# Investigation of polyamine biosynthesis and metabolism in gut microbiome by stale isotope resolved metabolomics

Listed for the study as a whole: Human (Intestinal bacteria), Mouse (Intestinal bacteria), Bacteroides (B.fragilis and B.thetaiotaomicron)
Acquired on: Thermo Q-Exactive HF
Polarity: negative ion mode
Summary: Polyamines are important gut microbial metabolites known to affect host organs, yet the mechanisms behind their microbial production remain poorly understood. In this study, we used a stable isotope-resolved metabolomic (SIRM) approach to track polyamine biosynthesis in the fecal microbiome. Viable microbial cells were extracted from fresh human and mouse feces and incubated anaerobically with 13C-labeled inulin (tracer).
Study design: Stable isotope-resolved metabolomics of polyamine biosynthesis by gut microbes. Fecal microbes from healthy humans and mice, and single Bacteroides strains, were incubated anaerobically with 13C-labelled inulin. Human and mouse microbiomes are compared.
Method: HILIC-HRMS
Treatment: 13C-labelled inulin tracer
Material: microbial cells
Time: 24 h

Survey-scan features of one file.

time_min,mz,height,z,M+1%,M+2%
8.03,143.105,6.3e5,-,-,-
8.03,91.020,2.6e6,-,-,-
8.03,135.038,8.3e5,-,-,-
8.04,65.012,2.3e6,-,-,-
8.06,62.995,6.8e5,1,1,-
8.07,93.032,5.3e5,-,-,-
8.07,61.986,2.9e6,-,-,-
8.08,135.038,7.6e5,-,-,-
8.08,121.027,6.1e5,-,-,-
8.08,244.065,4.8e5,1,8,-
8.09,61.986,3.1e6,-,-,-
8.09,65.012,2.5e6,-,-,-
8.09,181.069,1.2e6,1,7,-
8.09,94.978,5.3e5,-,-,-
8.10,147.027,7.3e5,-,-,-
8.11,68.994,1.6e6,-,-,-
8.11,61.986,4.0e6,-,-,-
8.11,65.012,3.0e6,-,-,-
8.11,101.058,2.3e6,-,-,-
8.13,68.994,1.3e6,-,-,-
8.14,61.986,2.9e6,-,-,-
8.16,93.032,6.2e5,-,-,-
8.16,61.986,3.1e6,-,-,-
8.16,65.012,2.1e6,-,-,-
8.19,61.986,2.8e6,-,-,-
8.19,135.038,7.0e5,-,-,-
8.20,101.058,3.1e6,-,-,-
8.21,118.048,2.7e6,1,5,-
8.21,68.994,2.2e6,-,-,-
8.21,115.074,2.0e6,-,-,-
8.21,132.028,1.3e6,-,-,-
8.21,59.012,1.1e6,1,5,-
8.21,147.027,9.4e5,-,-,-
8.21,121.027,7.9e5,-,-,-
8.21,117.017,5.4e5,-,-,-
8.21,85.002,5.2e5,-,-,-
8.21,84.007,4.6e5,-,-,-
8.21,61.986,5.8e6,-,-,-
8.21,154.060,4.4e5,-,-,-
8.25,68.994,1.5e6,-,-,-
8.28,91.020,4.1e6,1,3,-
8.28,115.074,1.7e6,-,-,-
8.28,62.995,1.3e6,-,-,-
8.28,59.012,8.1e5,-,-,-
8.28,94.978,7.8e5,-,-,-
8.28,93.032,7.6e5,-,-,-
8.28,143.105,6.7e5,-,-,-
8.30,154.060,8.4e5,-,-,-
8.34,61.986,4.9e6,-,-,-
8.34,91.020,4.7e6,-,-,-
8.34,101.058,3.3e6,-,-,-
8.34,65.012,3.2e6,-,-,-
8.34,115.074,2.3e6,-,-,-
8.34,68.994,2.1e6,-,-,-
8.34,167.994,1.8e6,-,-,-
8.34,147.027,1.0e6,1,8,-
8.34,59.012,9.7e5,-,-,-
8.34,87.043,8.8e5,-,-,-
8.34,135.038,7.9e5,-,-,-
8.34,143.105,7.0e5,1,11,-
8.34,166.052,6.6e5,-,-,-
8.38,61.986,2.9e6,-,-,-
8.40,91.020,4.4e6,-,-,-
8.40,115.074,1.7e6,-,-,-
8.40,87.043,7.7e5,1,6,-
8.40,59.012,7.7e5,-,-,-
8.41,118.048,1.3e6,-,-,-
8.42,61.986,4.4e6,1,1,-
8.42,68.994,1.8e6,-,-,-
8.42,93.032,9.3e5,-,-,-
8.42,135.038,6.2e5,-,-,-
8.42,75.006,4.6e5,-,-,-
8.45,65.012,3.7e6,-,-,-
8.45,59.012,7.2e5,-,-,-
8.48,61.986,3.0e6,-,-,-
8.51,61.986,3.2e6,-,-,-
8.51,101.058,1.8e6,-,-,-
8.51,65.012,2.6e6,-,-,-
8.51,154.060,2.3e6,-,-,-
8.53,68.994,1.3e6,-,-,-
8.54,143.105,5.5e5,-,-,-
8.54,61.986,5.2e6,-,-,-
8.55,91.020,4.4e6,-,-,-
8.55,154.060,3.3e6,-,-,-
8.55,101.058,3.1e6,-,-,-
8.55,65.012,3.1e6,-,-,-
8.55,88.038,9.7e5,-,-,-
8.55,87.043,8.3e5,1,8,-
8.55,100.983,5.6e5,-,-,-
8.55,118.048,5.5e5,-,-,-
8.55,75.006,4.8e5,-,-,-
8.58,61.995,7.4e5,-,-,-
8.59,88.038,1.5e6,-,-,-
8.59,61.986,4.8e6,-,-,-
8.60,115.074,1.8e6,-,-,-
8.60,132.028,9.6e5,-,-,-
8.60,59.012,9.3e5,-,-,-
8.60,121.027,7.8e5,-,-,-
8.61,61.995,9.5e5,-,-,-
8.62,65.012,2.6e6,-,-,-
